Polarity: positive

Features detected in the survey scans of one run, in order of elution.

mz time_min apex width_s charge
365.141 7.19 4.2e1 4 -
267.065 7.19 2.7e1 4 -
346.256 7.20 1.9e1 4 -
112.959 7.22 2.7e1 9 -
111.521 7.22 1.1e1 5 -
241.885 7.23 2.0e1 4 -
143.960 7.23 1.6e1 11 -
115.964 7.26 3.2e1 13 -
100.509 7.26 3.0e1 23 -
211.133 7.26 2.9e1 4 -
117.940 7.26 1.6e1 8 -
141.958 7.26 5.8e1 11 -
169.977 7.26 2.2e1 5 -
149.954 7.27 1.4e1 11 -
527.156 7.28 5.8e1 6 -
425.175 7.28 2.0e1 4 -
171.992 7.31 2.6e1 3 -
143.957 7.33 1.9e1 5 -
111.519 7.38 1.8e1 6 -
241.883 7.40 2.0e1 11 -
158.004 7.41 1.1e1 6 -
182.978 7.42 1.8e1 7 -
186.959 7.42 6.5e1 9 -
114.975 7.42 1.5e1 4 -
111.985 7.43 3.1e1 7 -
145.926 7.45 1.4e1 7 -
112.016 7.48 4.3e1 12 1
115.967 7.48 3.0e1 4 -
111.523 7.48 1.2e1 4 -
159.969 7.50 2.0e1 5 -
139.988 7.51 2.7e1 12 -
140.993 7.51 1.1e1 14 -
147.115 7.53 2.3e1 11 -
186.955 7.56 5.5e1 5 -
387.168 7.56 4.5e1 2 -
154.992 7.56 2.5e1 7 -
100.506 7.56 2.2e1 8 -
348.280 7.56 1.5e1 2 -
266.062 7.57 6.7e1 3 -
425.187 7.57 1.4e1 6 -
112.959 7.58 1.9e1 8 -
133.100 7.58 1.8e1 7 -
369.186 7.58 1.5e1 3 -
114.973 7.58 1.3e1 7 -
213.146 7.59 3.1e1 7 -
367.156 7.59 2.5e1 5 -
159.115 7.59 2.4e1 8 -
325.103 7.59 1.2e1 4 -
149.132 7.59 6.2e1 6 -
385.168 7.59 6.0e1 7 -
151.113 7.59 1.3e1 4 -
387.164 7.61 4.3e1 4 -
167.142 7.61 1.4e1 3 -
169.978 7.63 2.2e1 7 -
389.163 7.63 1.6e1 4 -
481.305 7.63 1.2e1 5 -
113.017 7.64 1.2e1 4 -
111.986 7.64 3.1e1 4 -
100.510 7.64 2.7e1 6 -
156.967 7.65 1.6e1 4 -
180.143 7.66 2.0e1 4 -
111.517 7.66 1.4e1 8 -
269.083 7.67 3.8e1 3 -
143.959 7.68 2.2e1 7 -
237.142 7.68 1.4e1 5 -
171.991 7.69 2.0e1 6 -
227.129 7.70 3.1e1 6 -
117.935 7.70 1.1e1 6 -
115.964 7.71 2.8e1 37 -
271.086 7.71 2.6e1 4 -
111.982 7.72 3.2e1 5 -
184.981 7.76 2.2e1 4 -
111.985 7.77 3.9e1 6 -
140.996 7.79 1.3e1 4 -
100.511 7.81 2.4e1 6 -
159.964 7.81 2.3e1 10 -
236.938 7.81 1.1e1 7 -
111.521 7.82 2.0e1 7 -
154.993 7.86 2.4e1 7 -
142.966 7.87 1.2e1 5 -
186.958 7.88 6.7e1 23 -
100.508 7.88 2.6e1 12 -
184.983 7.88 2.1e1 3 -
154.989 7.89 2.7e1 4 -
303.890 7.90 1.3e1 3 -
275.890 7.92 1.1e1 4 -
283.247 7.92 4.3e1 5 -
111.986 7.92 3.5e1 3 -
602.353 7.92 3.2e1 8 -
139.984 7.92 2.6e1 6 -
182.974 7.92 1.7e1 5 -
158.001 7.93 1.6e1 5 -
257.225 7.94 5.3e1 6 -
283.241 7.94 3.9e1 10 -
114.972 7.94 1.6e1 13 -
506.275 7.94 1.4e1 3 -
620.228 7.94 1.3e1 4 -
641.251 7.95 2.1e1 4 -
487.265 7.95 1.4e1 4 -
141.958 7.96 5.8e1 3 -
